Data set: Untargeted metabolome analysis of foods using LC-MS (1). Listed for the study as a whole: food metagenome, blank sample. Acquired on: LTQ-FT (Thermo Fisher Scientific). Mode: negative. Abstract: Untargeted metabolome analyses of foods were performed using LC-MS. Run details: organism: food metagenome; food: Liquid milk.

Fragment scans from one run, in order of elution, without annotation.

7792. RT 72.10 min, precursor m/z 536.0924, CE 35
**10-100%** 499.909,498.260,279.869,202.951,517.271,243.820,424.246,483.333
**0-10%** 490.013,298.959,258.035,350.141,500.745,432.145

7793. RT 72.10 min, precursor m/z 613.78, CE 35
**10-100%** 569.286,577.892,567.946,567.143,454.085,549.296,445.450,293.146,513.417,576.146,591.092,393.113,299.116,599.675

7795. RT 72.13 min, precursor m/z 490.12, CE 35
**10-100%** 454.193

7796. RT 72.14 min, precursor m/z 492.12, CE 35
**10-100%** 456.229,454.206,455.271

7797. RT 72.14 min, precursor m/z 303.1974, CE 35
**10-100%** 285.166

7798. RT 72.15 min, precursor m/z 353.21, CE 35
**10-100%** 335.273,337.214,259.274
**0-10%** 309.148,317.148,316.034,307.212

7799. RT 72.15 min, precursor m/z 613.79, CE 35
**10-100%** 595.999,461.010,499.287,566.806,595.308,512.282,553.273,578.309,241.182,509.705,567.877,274.760,471.073,576.138

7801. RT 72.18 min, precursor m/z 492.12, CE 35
**10-100%** 456.249,454.218,455.180
**0-10%** 446.248,445.311

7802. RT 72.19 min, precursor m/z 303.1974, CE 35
**10-100%** 285.233

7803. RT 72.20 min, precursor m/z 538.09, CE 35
**10-100%** 502.099,500.033,484.359,281.924,446.517,201.003
**0-10%** 519.617,533.904,494.350,316.143,476.699,179.969,374.145,492.214

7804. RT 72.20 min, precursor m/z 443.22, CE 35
**10-100%** 406.492,396.965,408.225,407.418,353.271,425.226,401.073,399.309,337.042,389.379,230.973,185.034,425.978,295.353

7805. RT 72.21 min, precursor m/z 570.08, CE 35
**10-100%** 532.007,524.288,534.174,552.211,523.090,230.846,411.971,452.844,512.700,252.920,259.894,476.262,317.930,508.377

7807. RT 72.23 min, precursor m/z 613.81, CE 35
**10-100%** 578.246,554.102,443.078,567.027,581.376,513.297,595.527,420.481,576.893,455.171,569.241,465.160,467.345,344.165

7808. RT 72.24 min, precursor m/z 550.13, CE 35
**10-100%** 514.194,454.201,219.902,532.166
**0-10%** 496.297,478.098,460.204,412.252,489.453,461.210,511.987,296.773

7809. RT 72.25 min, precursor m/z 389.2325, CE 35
**10-100%** 371.316,353.230,343.163,372.155,373.078,341.108,247.101,329.222,260.855,149.987
**0-10%** 212.753,327.216,273.251,185.074

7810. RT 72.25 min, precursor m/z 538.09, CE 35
**10-100%** 502.204,520.095,478.147,492.328,499.961,494.505,482.162,503.017,493.559,241.232,483.267,287.994,449.121,310.044

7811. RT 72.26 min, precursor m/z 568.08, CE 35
**10-100%** 531.914,521.746,508.341,549.844,472.218,505.486,532.662,345.257,366.313,462.332
**0-10%** 406.322,445.717,424.089,471.235

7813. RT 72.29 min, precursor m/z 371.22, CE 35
**10-100%** 353.251
**0-10%** 325.051,327.263,355.262,334.903,336.235

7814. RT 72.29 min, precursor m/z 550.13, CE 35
**10-100%** 514.253,454.269,219.778,531.944,532.916
**0-10%** 512.050,312.976,201.874,504.171,478.717

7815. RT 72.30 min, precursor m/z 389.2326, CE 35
**10-100%** 371.210,353.319,156.884,329.406,373.174,372.161,171.197,261.229
**0-10%** 252.930,281.344,351.018,327.391,345.422,313.042

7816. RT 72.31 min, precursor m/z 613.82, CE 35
**10-100%** 567.959,570.286,500.153,567.071,608.714,510.356,534.525,577.558,556.838,595.147,499.403,591.033,514.396,525.881

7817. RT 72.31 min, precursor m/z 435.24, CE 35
**10-100%** 399.409,417.139,389.090,398.250,400.307,415.294,355.286,335.301,405.114,183.204,367.076,371.417,337.216,418.306

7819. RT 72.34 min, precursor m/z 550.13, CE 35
**10-100%** 454.299,514.132,219.907,504.284
**0-10%** 535.235,531.284,507.228,494.925,167.088,462.519

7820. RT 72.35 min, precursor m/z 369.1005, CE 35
**10-100%** 323.163,351.330
**0-10%** 350.404,325.217

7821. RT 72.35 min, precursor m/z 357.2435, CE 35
**10-100%** 339.283,341.217,283.276
**0-10%** 323.351,321.118,313.311,299.246

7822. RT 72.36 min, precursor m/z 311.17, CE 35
**10-100%** 183.078,293.197,267.067,184.073
**0-10%** 197.029,247.204,169.977,198.070,177.879,239.079,98.985

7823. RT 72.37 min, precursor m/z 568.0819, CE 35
**10-100%** 531.903,549.568,522.582,496.211,548.558,530.332
**0-10%** 466.048,489.314,508.364,540.523,320.382,499.722,532.654,550.380

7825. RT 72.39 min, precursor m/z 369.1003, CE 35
**10-100%** 323.172,351.141
**0-10%** 324.941

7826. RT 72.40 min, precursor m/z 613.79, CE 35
**10-100%** 567.053,595.584,399.377,545.676,385.106,517.376,598.512,578.368,569.321,596.313,263.133
**0-10%** 330.120,414.060,541.070

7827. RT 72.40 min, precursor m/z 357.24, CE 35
**10-100%** 339.247,341.220,283.248
**0-10%** 323.352,315.338,257.113

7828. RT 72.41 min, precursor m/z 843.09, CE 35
**10-100%** 774.005,825.696,662.808,487.292,819.359,780.073,371.787,835.040,701.103,512.041

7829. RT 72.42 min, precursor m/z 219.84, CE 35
**10-100%** 189.007,172.096,202.920,162.058,192.050,183.833,175.974,101.068,156.958,146.022,176.916,88.015,173.955,122.920

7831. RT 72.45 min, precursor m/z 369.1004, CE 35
**10-100%** 323.122,351.188
**0-10%** 350.359,333.414

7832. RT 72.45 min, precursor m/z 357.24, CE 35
**10-100%** 339.333,341.348
**0-10%** 283.204,285.234

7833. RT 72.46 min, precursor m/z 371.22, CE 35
**10-100%** 353.279
**0-10%** 325.225,335.307,311.016

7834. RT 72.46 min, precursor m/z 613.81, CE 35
**10-100%** 550.040,595.341,578.101,567.650,362.186,609.833,443.021,570.354,529.260,448.985,553.407,585.858,483.113,513.177

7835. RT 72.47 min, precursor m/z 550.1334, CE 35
**10-100%** 221.770,516.069,456.223,514.051,533.993,455.438
**0-10%** 275.086,219.817,162.841,460.425,432.756,204.078,421.418,519.250

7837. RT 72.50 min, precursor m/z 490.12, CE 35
**10-100%** 454.239

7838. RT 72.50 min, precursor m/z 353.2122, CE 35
**10-100%** 335.314,337.252

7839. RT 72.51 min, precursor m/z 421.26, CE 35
**10-100%** 385.349,403.318,374.898,325.320,357.444,361.292,358.848,231.283,339.258,377.397,182.820,169.090,304.193,306.026

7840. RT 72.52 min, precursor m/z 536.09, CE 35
**10-100%** 500.141,498.209,482.069,177.905,308.229
**0-10%** 457.359,446.346,492.240,359.325,393.267,400.049,518.669,419.293,257.886

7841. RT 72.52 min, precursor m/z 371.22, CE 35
**10-100%** 353.285
**0-10%** 325.283,335.112,327.087

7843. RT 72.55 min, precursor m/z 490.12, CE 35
**10-100%** 454.239
**0-10%** 452.177,453.274

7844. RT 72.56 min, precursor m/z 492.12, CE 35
**10-100%** 456.249,454.225,455.272
**0-10%** 445.393

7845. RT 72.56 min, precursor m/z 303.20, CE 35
**10-100%** 285.237

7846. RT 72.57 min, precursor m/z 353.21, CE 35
**10-100%** 335.314,337.378
**0-10%** 317.253,259.179,315.171

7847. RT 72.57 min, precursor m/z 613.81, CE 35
**10-100%** 529.279,569.491,464.497,577.254,578.034,461.392,539.392,595.580,512.410,570.921,598.963,594.578,568.414,295.821

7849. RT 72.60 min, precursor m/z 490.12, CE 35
**10-100%** 454.172

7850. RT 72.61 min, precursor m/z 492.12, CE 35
**10-100%** 456.311,454.172,455.124

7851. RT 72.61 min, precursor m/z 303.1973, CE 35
**10-100%** 285.221

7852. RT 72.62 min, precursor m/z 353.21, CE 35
**10-100%** 335.302,337.244
**0-10%** 317.241,257.097,336.252,243.223,309.313

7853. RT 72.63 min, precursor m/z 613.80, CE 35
**10-100%** 502.182,589.908,596.299,490.165,567.285,567.988,595.281,393.417,583.782,593.338,421.330,371.952,236.187,566.262

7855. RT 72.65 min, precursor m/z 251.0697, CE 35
**10-100%** 214.907,207.073,233.122,209.247,223.237,195.239,153.026,164.895,181.190,205.128,142.891,192.771,82.939,85.065

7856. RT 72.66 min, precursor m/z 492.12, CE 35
**10-100%** 456.243,454.222,455.254
**0-10%** 445.419,446.192

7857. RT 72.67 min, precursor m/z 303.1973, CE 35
**10-100%** 285.172

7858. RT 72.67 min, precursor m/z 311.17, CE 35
**10-100%** 183.018,293.259,183.987,267.188,197.072,249.225
**0-10%** 294.270,275.092,269.265,239.151,247.256,268.023,185.222

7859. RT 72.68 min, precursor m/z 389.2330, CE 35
**10-100%** 371.268,275.261,353.054,343.291,289.264,354.171,373.317
**0-10%** 261.166,247.141,297.221,191.118,241.084,360.124,219.048

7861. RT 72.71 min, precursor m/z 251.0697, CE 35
**10-100%** 223.047,207.158,208.107,222.233,209.138,233.210,206.123,193.020,215.005,148.918,224.284
**0-10%** 121.038,182.201,220.993

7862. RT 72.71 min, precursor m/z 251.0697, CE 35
**10-100%** 206.815,222.034,208.115,223.095,216.819,209.165,224.080,210.095,179.965,215.001,195.028,194.067,233.190,181.958

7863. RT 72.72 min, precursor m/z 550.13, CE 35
**10-100%** 454.188,514.073,219.816
**0-10%** 201.924,432.326,504.029,505.987,512.287,532.536,371.130,286.924,345.078,477.861,476.412

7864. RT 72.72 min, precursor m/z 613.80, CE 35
**10-100%** 567.042,569.287,571.398,549.696,518.248,500.061,572.197,563.791,286.261,572.829,425.174,594.887,595.910,480.414

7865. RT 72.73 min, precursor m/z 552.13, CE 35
**10-100%** 221.905,456.351,516.097,514.096,534.153,455.403,509.296,219.933,517.773,467.906
**0-10%** 220.793,203.833,460.463,507.382

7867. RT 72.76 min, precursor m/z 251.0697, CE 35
**10-100%** 223.078,222.093,208.077,209.060,207.182,233.032,214.827
**0-10%** 224.206,152.046,206.162,191.224,181.116,236.255,179.210

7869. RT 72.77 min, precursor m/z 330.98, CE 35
**10-100%** 313.302,285.014
**0-10%** 315.319,234.815,146.917

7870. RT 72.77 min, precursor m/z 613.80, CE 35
**10-100%** 567.248,482.700,595.165,568.965,517.246,568.014,578.494,297.363,577.201,485.074,476.865,576.487,581.258,316.353

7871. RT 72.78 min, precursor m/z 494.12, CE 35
**10-100%** 456.304,458.225,457.349,455.250
**0-10%** 435.292,448.174

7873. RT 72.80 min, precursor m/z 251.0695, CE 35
**10-100%** 251.072,223.140
**0-10%** 207.074,222.185,208.089,224.248,209.113,249.152,180.034,195.134,205.963,143.013,192.971,150.068

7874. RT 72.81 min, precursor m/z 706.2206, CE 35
**10-100%** 454.182,455.350,670.315
**0-10%** 452.405

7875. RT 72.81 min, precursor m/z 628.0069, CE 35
**10-100%** 377.018

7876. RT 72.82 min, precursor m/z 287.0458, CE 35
**10-100%** 251.156,269.237

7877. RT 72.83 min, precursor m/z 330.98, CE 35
**10-100%** 313.269
**0-10%** 312.260,235.150,146.927,302.960,245.219,226.168

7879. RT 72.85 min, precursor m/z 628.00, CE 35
**10-100%** 377.088

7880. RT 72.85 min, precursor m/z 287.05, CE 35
**10-100%** 251.096
**0-10%** 269.291

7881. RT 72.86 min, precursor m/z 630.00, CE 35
**10-100%** 379.091,378.072,377.042

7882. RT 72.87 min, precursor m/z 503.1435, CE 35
**10-100%** 251.086,468.202,448.534
**0-10%** 430.967,467.064,485.078,456.959,449.257

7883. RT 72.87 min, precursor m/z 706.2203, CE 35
**10-100%** 454.227,670.303,455.339

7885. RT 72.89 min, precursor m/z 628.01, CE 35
**10-100%** 377.023

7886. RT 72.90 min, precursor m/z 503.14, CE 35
**10-100%** 251.149
**0-10%** 457.126,412.920,466.117,485.324,468.275

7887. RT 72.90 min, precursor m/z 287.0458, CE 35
**10-100%** 251.185
**0-10%** 269.130

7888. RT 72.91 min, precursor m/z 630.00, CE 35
**10-100%** 378.997,378.067,377.040

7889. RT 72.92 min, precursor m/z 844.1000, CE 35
**10-100%** 593.126

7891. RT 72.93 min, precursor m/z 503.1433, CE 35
**10-100%** 251.152

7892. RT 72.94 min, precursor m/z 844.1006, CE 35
**10-100%** 593.103

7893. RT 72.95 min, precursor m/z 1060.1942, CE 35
**10-100%** 809.229

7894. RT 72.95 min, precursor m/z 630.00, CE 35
**10-100%** 378.990,378.022,377.039

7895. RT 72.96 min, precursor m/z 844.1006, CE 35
**10-100%** 593.127,594.157

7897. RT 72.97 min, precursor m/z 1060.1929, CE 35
**10-100%** 809.191

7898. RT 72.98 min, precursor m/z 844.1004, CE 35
**10-100%** 593.149

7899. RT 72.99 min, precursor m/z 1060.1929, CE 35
**10-100%** 809.254,810.212

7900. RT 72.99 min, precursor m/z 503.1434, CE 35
**10-100%** 251.161,252.133,468.180,458.169
**0-10%** 436.023,459.940,253.037

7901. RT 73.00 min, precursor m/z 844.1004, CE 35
**10-100%** 593.193,594.163
